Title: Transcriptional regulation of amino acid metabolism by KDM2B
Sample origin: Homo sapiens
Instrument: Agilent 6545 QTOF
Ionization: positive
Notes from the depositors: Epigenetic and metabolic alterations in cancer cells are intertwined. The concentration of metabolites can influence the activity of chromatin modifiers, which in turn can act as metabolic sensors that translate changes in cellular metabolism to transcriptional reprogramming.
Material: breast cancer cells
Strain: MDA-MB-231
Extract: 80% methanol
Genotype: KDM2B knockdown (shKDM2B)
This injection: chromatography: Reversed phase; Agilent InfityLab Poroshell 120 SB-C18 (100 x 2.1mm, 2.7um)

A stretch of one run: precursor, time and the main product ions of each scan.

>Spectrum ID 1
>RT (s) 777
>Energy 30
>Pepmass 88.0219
# Product m/z, I(rel)
72.9987, 98
70.0657, 999
69.0707, 65
60.0818, 44
56.0503, 49

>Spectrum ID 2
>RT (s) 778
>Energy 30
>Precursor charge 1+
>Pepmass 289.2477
# Product m/z, I(rel)
227.1833, 40
226.1796, 999
119.0857, 109
69.8811, 81

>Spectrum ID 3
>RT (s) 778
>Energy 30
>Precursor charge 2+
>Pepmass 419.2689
# Product m/z, I(rel)
159.1214, 50
158.1172, 737
149.0230, 58
127.0757, 50
116.1076, 148
115.0762, 53
113.0600, 48
98.0965, 80
84.0533, 47
83.0502, 999
72.0816, 44
71.0862, 76

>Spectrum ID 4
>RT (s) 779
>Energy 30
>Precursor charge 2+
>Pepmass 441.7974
# Product m/z, I(rel)
159.1215, 67
158.1171, 807
127.0759, 53
116.1076, 138
115.0752, 87
113.0600, 52
98.0966, 80
83.0496, 999
72.0816, 40

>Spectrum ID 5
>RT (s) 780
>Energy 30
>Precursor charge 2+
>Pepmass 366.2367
# Product m/z, I(rel)
159.1216, 52
158.1173, 737
142.1223, 74
127.0758, 52
116.1077, 130
115.0752, 61
113.0601, 45
98.0966, 67
84.0534, 42
83.0503, 999
72.0817, 41

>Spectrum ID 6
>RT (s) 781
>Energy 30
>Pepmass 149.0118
# Product m/z, I(rel)
84.9605, 999
83.0467, 135
81.0645, 136

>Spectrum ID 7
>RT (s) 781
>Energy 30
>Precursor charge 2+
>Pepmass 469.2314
# Product m/z, I(rel)
674.5327, 74
485.1945, 98
411.1548, 248
275.2490, 70
274.0101, 68
252.1053, 80
243.1018, 135
235.0258, 79
223.6303, 71
206.0820, 111
174.5920, 63
158.1174, 733
127.0759, 76
119.7388, 71
116.1067, 224
115.0765, 103
113.0603, 112
109.0647, 78
100.1131, 96
98.0967, 319
87.0443, 87
83.0496, 999

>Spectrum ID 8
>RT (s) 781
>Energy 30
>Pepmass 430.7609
# Product m/z, I(rel)
158.1170, 74
115.0752, 52
84.0534, 51
83.0496, 999
71.0862, 45

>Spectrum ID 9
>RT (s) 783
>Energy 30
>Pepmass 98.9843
# Product m/z, I(rel)
98.9845, 999
83.0862, 8
71.0499, 12
70.0657, 9
69.9063, 27
55.0552, 9

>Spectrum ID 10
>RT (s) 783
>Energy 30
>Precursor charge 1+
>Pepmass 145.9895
# Product m/z, I(rel)
118.9683, 905
84.9605, 999
68.9956, 657

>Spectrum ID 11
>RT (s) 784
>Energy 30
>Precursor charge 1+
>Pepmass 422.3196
# Product m/z, I(rel)
378.2639, 40
377.2613, 478
376.2623, 999

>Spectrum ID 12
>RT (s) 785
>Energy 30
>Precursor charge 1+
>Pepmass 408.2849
# Product m/z, I(rel)
377.2612, 160
376.2623, 999
